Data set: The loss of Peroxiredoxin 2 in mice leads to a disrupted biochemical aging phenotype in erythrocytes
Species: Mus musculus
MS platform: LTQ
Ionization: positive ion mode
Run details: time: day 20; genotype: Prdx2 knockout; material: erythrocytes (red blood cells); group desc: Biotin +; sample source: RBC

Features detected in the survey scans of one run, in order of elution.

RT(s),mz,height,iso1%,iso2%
307,690.2,1.5e4,-,-
307,505.3,1.3e4,-,-
307,839.1,1.3e4,-,-
307,524.0,1.3e4,-,-
307,778.4,1.1e4,-,-
307,593.4,9.3e3,-,-
308,388.4,5.1e4,-,-
308,410.6,4.4e4,-,-
308,213.2,4.2e4,-,-
308,414.4,2.9e4,-,-
308,455.1,2.9e4,-,-
308,314.2,2.9e4,-,-
308,664.5,2.5e4,-,-
308,659.2,2.4e4,-,-
308,406.2,2.1e4,-,-
308,347.2,1.9e4,-,-
308,665.7,1.9e4,-,-
308,797.5,1.7e4,-,-
308,652.5,1.7e4,-,-
308,282.3,1.7e4,-,-
308,744.6,1.5e4,-,-
308,443.3,1.5e4,-,-
308,595.1,1.4e4,-,-
308,529.3,1.4e4,-,-
308,576.3,1.3e4,-,-
308,736.4,1.2e4,-,-
308,726.5,1.1e4,-,-
308,668.4,1.1e4,-,-
308,258.1,5.3e4,-,-
308,685.9,5.2e4,-,-
308,272.1,4.4e4,-,-
308,661.9,4.0e4,-,-
308,619.4,2.4e4,-,-
308,774.2,1.9e4,-,-
308,775.5,1.9e4,-,-
308,657.2,1.9e4,-,-
308,655.4,1.8e4,-,-
308,555.4,1.8e4,-,-
308,539.4,1.7e4,-,-
308,578.3,1.6e4,-,-
308,534.2,1.5e4,-,-
308,472.1,1.5e4,-,-
308,610.2,1.5e4,-,-
308,789.8,1.5e4,-,-
308,465.2,1.4e4,-,-
308,608.3,1.1e4,-,-
308,536.3,1.1e4,-,-
308,482.6,1.1e4,-,-
308,878.3,8.8e3,-,-
308,645.3,7.6e3,-,-
309,835.3,4.8e4,58,-
309,257.2,3.4e4,-,-
309,331.1,3.2e4,-,-
309,311.3,2.8e4,-,-
309,339.2,2.1e4,-,-
309,222.2,1.9e4,-,-
309,633.1,1.4e4,-,-
309,535.3,1.4e4,-,-
309,654.3,1.2e4,-,-
309,841.2,1.1e4,-,-
309,527.4,1.1e4,-,-
309,827.2,9.7e3,-,-
309,903.3,9.7e3,-,-
309,364.0,4.8e4,-,-
309,369.4,3.5e4,-,-
309,320.2,3.1e4,-,-
309,537.2,2.8e4,28,-
309,449.7,2.4e4,-,-
309,238.2,2.2e4,-,-
309,479.0,2.2e4,-,-
309,365.2,2.2e4,-,-
309,481.4,1.6e4,-,-
309,656.2,1.3e4,-,-
309,495.4,1.3e4,-,-
309,520.4,1.3e4,-,-
309,506.2,9.5e3,-,-
310,542.5,5.8e4,-,-
310,243.2,3.6e4,-,-
310,543.3,3.4e4,-,-
310,537.4,3.3e4,-,-
310,340.2,3.0e4,-,-
310,380.2,2.2e4,-,-
310,718.4,2.0e4,-,-
310,644.4,1.9e4,-,-
310,623.5,1.9e4,-,-
310,486.2,1.8e4,-,-
310,696.0,1.7e4,-,-
310,829.2,1.7e4,-,-
310,855.0,1.4e4,-,-
310,601.4,1.1e4,-,-
310,319.4,5.7e4,-,-
310,468.4,5.3e4,47,-
310,676.8,5.2e4,-,-
310,541.9,4.9e4,-,-
310,275.3,4.2e4,-,-
310,695.4,4.2e4,-,-
310,478.6,2.8e4,-,-
310,717.9,2.5e4,-,-
310,450.4,1.6e4,-,-
310,270.1,3.9e4,-,-
310,621.5,3.2e4,-,-
310,350.4,3.1e4,-,-
310,616.3,2.9e4,53,-
310,351.3,2.8e4,-,-
310,796.4,2.3e4,-,-
310,828.8,2.2e4,-,-
310,678.3,2.0e4,-,-
310,773.5,1.6e4,-,-
310,817.7,1.5e4,-,-
310,586.6,1.2e4,-,-
310,592.3,9.7e3,-,-
310,574.4,7.7e3,-,-
311,794.2,5.8e4,-,-
311,207.1,4.3e4,-,-
311,860.7,2.0e4,-,-
311,804.5,1.7e4,-,-
311,627.3,1.3e4,-,-
311,598.4,1.0e4,-,-
311,175.1,5.6e4,-,-
311,163.2,3.3e4,-,-
311,706.1,1.4e4,-,-
311,524.1,1.3e4,-,-
311,832.4,4.1e4,-,-
311,341.1,4.1e4,-,-
311,744.3,3.0e4,-,-
311,755.4,2.6e4,-,-
311,754.4,2.3e4,-,-
311,458.4,1.9e4,-,-
311,497.8,1.7e4,-,-
311,712.6,1.4e4,-,-
311,576.6,1.1e4,-,-
311,757.4,1.0e4,-,-
312,708.3,3.8e4,-,-
312,685.3,3.5e4,-,-
312,454.6,2.4e4,-,-
312,684.7,2.3e4,-,-
312,906.0,1.8e4,-,-
312,607.6,9.8e3,-,-
312,455.6,5.8e4,-,-
312,489.2,5.0e4,-,-
312,739.0,4.6e4,-,-
312,491.4,4.3e4,-,-
312,836.5,4.2e4,-,-
312,808.3,3.9e4,-,-
312,765.8,3.4e4,-,-
312,756.8,3.1e4,-,-
312,466.0,2.7e4,-,-
312,728.3,2.5e4,-,-
312,659.4,2.3e4,-,-
312,894.3,2.2e4,-,-
312,855.4,2.2e4,-,-
312,635.4,2.2e4,-,-
313,319.4,3.9e4,-,-
313,800.4,2.6e4,-,-
313,373.9,2.5e4,-,-
313,613.5,1.1e4,-,-
313,235.2,3.8e4,-,-
313,806.3,3.6e4,-,-
313,186.2,3.1e4,-,-
313,192.2,1.0e4,-,-
313,790.3,5.1e4,-,-
313,239.2,3.5e4,-,-
313,829.6,2.8e4,-,-
313,450.2,2.7e4,-,-
313,177.0,2.4e4,-,-
313,481.4,2.3e4,-,-
313,528.4,1.6e4,-,-
313,862.1,9.5e3,-,-
313,705.6,8.1e3,-,-
314,476.2,5.5e4,-,-
314,245.2,4.5e4,-,-
314,549.9,2.6e4,-,-
314,838.2,2.3e4,-,-
314,552.1,2.2e4,-,-
314,495.7,2.0e4,-,-
314,822.4,2.0e4,-,-
314,692.0,1.5e4,-,-
314,674.6,1.5e4,-,-
314,188.3,1.4e4,-,-
314,632.1,1.2e4,-,-
314,217.1,3.7e4,-,-
314,159.2,2.3e4,-,-
314,548.4,1.8e4,-,-
314,726.2,1.7e4,-,-
314,464.1,1.6e4,-,-
314,725.1,1.6e4,-,-
314,549.2,1.5e4,-,-
314,690.2,1.5e4,-,-
314,638.0,9.9e3,-,-
314,363.2,4.5e4,-,-
314,603.4,3.4e4,61,-
314,708.9,3.0e4,-,-
314,783.6,3.0e4,-,-
314,605.4,2.5e4,-,-
314,683.5,2.4e4,-,-
314,540.3,2.3e4,-,-
314,602.4,2.3e4,-,-
314,263.2,2.0e4,-,-
314,498.3,1.9e4,-,-
314,827.4,1.6e4,-,-
